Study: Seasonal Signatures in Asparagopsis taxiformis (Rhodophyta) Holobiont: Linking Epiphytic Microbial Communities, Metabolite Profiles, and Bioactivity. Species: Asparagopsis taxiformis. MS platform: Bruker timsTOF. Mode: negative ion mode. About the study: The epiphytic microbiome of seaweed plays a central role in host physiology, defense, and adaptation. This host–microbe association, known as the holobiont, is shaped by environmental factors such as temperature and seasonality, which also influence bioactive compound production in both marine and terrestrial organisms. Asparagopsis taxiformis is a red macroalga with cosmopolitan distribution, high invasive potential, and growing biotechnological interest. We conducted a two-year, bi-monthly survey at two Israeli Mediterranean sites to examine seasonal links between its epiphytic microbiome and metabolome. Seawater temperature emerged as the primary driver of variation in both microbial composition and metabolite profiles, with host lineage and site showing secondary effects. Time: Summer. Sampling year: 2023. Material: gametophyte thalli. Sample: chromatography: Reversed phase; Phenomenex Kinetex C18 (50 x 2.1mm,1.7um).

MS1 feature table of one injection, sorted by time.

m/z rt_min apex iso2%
494.6329 5.70 2.0e3 -
536.6834 5.70 1.8e3 -
480.7346 5.70 1.7e3 -
226.8740 5.70 1.6e3 -
239.1289 5.72 7.0e3 -
546.6724 5.72 6.4e3 -
548.6710 5.72 6.0e3 -
444.6401 5.72 5.6e3 -
376.7807 5.72 4.3e3 -
442.6418 5.72 3.7e3 -
422.7687 5.72 3.4e3 -
544.6748 5.72 3.2e3 -
550.6713 5.72 2.9e3 -
526.5776 5.72 2.3e3 -
420.7706 5.74 4.1e3 -
250.7537 5.74 3.5e3 -
252.7518 5.74 3.4e3 -
378.7789 5.74 3.3e3 -
374.7835 5.74 1.8e3 -
394.8520 5.74 1.2e3 -
320.9629 5.76 3.3e3 -
174.0558 5.76 3.3e3 -
534.6101 5.76 1.9e3 -
328.8798 5.76 1.7e3 -
676.6312 5.78 5.5e3 -
678.6292 5.78 5.4e3 -
536.5834 5.78 3.2e3 -
544.5767 5.78 3.0e3 -
594.6602 5.78 2.7e3 -
680.6265 5.78 2.4e3 -
524.6333 5.78 2.2e3 -
383.8390 5.80 4.9e3 -
674.6336 5.80 2.8e3 -
170.9450 5.80 2.2e3 -
397.8179 5.80 1.7e3 -
582.5560 5.82 7.0e3 -
468.6575 5.82 5.1e3 -
470.6554 5.82 3.6e3 -
466.6601 5.82 3.6e3 -
596.6679 5.82 1.8e3 -
161.1004 5.82 1.5e3 -
628.6949 5.84 7.0e3 -
630.6924 5.84 4.4e3 -
626.6969 5.84 4.3e3 -
446.6555 5.84 3.4e3 -
448.6538 5.84 3.2e3 -
376.7089 5.84 2.9e3 -
225.1131 5.84 2.7e3 -
556.7105 5.84 2.6e3 -
554.7123 5.84 1.7e3 -
453.0297 5.84 1.6e3 -
558.7089 5.84 1.6e3 -
546.5924 5.84 1.3e3 -
446.8597 5.85 3.2e3 -
290.8478 5.85 1.4e3 -
722.4160 5.87 2.0e3 -
720.4195 5.87 1.7e3 -
578.6757 5.87 1.5e3 -
292.8460 5.87 1.5e3 -
582.6718 5.89 6.7e3 -
580.6733 5.89 4.6e3 -
570.6452 5.89 4.2e3 -
584.6696 5.89 4.2e3 -
582.6261 5.89 2.4e3 -
584.6236 5.89 2.4e3 -
502.6818 5.90 6.7e3 -
221.9559 5.90 5.3e3 -
572.6426 5.90 3.3e3 -
568.6468 5.90 2.7e3 -
496.6882 5.90 2.0e3 -
578.5943 5.92 7.1e3 -
580.5925 5.92 6.8e3 -
498.6858 5.92 6.3e3 -
340.8487 5.92 6.2e3 -
223.9541 5.92 5.0e3 -
576.5963 5.92 4.1e3 -
616.5924 5.92 3.7e3 -
614.5946 5.92 3.6e3 -
582.5903 5.92 3.5e3 -
338.8514 5.92 3.4e3 -
342.8479 5.92 2.8e3 -
618.5910 5.92 1.9e3 -
612.5956 5.92 1.9e3 -
504.6804 5.92 1.8e3 -
228.9320 5.94 6.9e3 -
646.6012 5.96 1.9e3 -
162.9602 5.96 1.7e3 -
550.6706 5.96 1.4e3 -
648.6003 5.97 3.4e3 -
650.5986 5.97 2.8e3 -
312.9144 5.97 2.5e3 -
303.8442 5.97 2.0e3 -
330.8399 5.97 1.3e3 -
334.8964 5.99 4.4e3 -
256.8454 5.99 1.2e3 -
496.1095 6.01 2.9e3 -
498.1089 6.01 2.6e3 -
686.9501 6.01 2.1e3 -
101.0608 6.01 1.9e3 -
138.0559 6.01 1.8e3 -
124.9244 6.03 7.1e3 -
140.9380 6.03 6.0e3 -
626.5807 6.03 4.4e3 -
624.5825 6.03 2.7e3 -
678.6281 6.03 1.6e3 -
605.0266 6.03 1.4e3 -
126.9220 6.05 7.2e3 -
362.7519 6.05 6.5e3 -
804.5256 6.05 5.6e3 -
802.5280 6.05 5.4e3 -
360.7539 6.05 5.2e3 -
476.8703 6.05 3.3e3 -
516.6577 6.05 3.3e3 -
800.5289 6.05 2.8e3 -
806.5242 6.05 2.8e3 -
628.5797 6.05 2.7e3 -
684.9523 6.05 2.5e3 -
255.1609 6.05 2.1e3 -
364.7499 6.05 1.8e3 -
440.8609 6.05 1.5e3 -
528.5527 6.07 3.0e3 -
526.5546 6.07 2.7e3 -
372.7129 6.07 2.2e3 -
241.2177 6.07 1.1e3 -
752.5434 6.09 5.2e3 -
227.1290 6.09 4.7e3 -
350.9735 6.09 3.2e3 -
700.5136 6.09 2.3e3 -
397.2597 6.09 2.0e3 -
712.5909 6.09 2.0e3 -
702.5119 6.09 1.6e3 -
693.6408 6.09 1.2e3 -
218.9312 6.11 6.8e3 -
760.5366 6.11 4.4e3 -
374.7110 6.11 4.3e3 -
620.5600 6.11 2.3e3 -
576.6103 6.11 2.2e3 -
209.1546 6.11 1.5e3 -
622.5585 6.13 2.7e3 -
211.1702 6.13 2.3e3 -
225.0077 6.13 2.0e3 -
260.9368 6.13 1.4e3 -
512.7624 6.13 1.2e3 -
194.0823 6.15 7.4e3 -
570.5046 6.15 6.3e3 -
812.8649 6.15 5.8e3 107
412.6676 6.15 4.4e3 -
666.5078 6.15 3.4e3 -
664.5101 6.15 3.1e3 -
860.8512 6.15 2.9e3 -
568.5065 6.15 2.6e3 -
414.6659 6.15 2.5e3 -
618.4904 6.17 5.0e3 -
620.4888 6.17 4.8e3 -
282.9564 6.17 3.6e3 -
280.9587 6.17 2.7e3 -
410.6696 6.17 2.6e3 -
616.4933 6.17 2.3e3 -
622.4889 6.17 2.1e3 -
754.9214 6.17 2.1e3 -
506.8287 6.17 1.3e3 -
244.8279 6.19 2.1e3 -
574.5005 6.21 6.7e3 -
464.6664 6.21 4.1e3 -
456.6749 6.21 3.6e3 -
316.8309 6.21 3.1e3 -
576.4978 6.21 2.5e3 -
206.1549 6.23 5.0e3 -
259.1919 6.23 4.2e3 -
698.5339 6.23 3.2e3 -
318.7429 6.23 2.9e3 -
320.7415 6.23 2.6e3 -
700.5306 6.23 2.4e3 -
696.5342 6.23 2.3e3 -
240.7519 6.23 1.3e3 -
204.9133 6.25 1.8e3 -
260.8417 6.25 1.5e3 -
238.7535 6.25 1.3e3 -
324.9082 6.27 6.2e3 -
328.9043 6.27 5.9e3 -
292.1920 6.27 4.5e3 -
352.2130 6.27 4.2e3 -
690.5421 6.27 4.0e3 -
227.1654 6.27 3.0e3 -
688.5443 6.27 2.3e3 -
206.9500 6.30 4.8e3 -
249.1496 6.30 3.2e3 -
692.5400 6.30 2.5e3 -
285.9272 6.32 6.3e3 -
636.6184 6.32 5.8e3 -
634.6203 6.32 5.4e3 -
522.5503 6.32 4.7e3 -
456.6395 6.32 4.0e3 -
222.0771 6.32 3.7e3 -
526.5461 6.32 3.2e3 -
287.9252 6.32 3.2e3 -
632.6222 6.32 3.2e3 -
283.9294 6.32 3.2e3 -
144.9648 6.32 1.5e3 -
269.2126 6.32 1.4e3 -
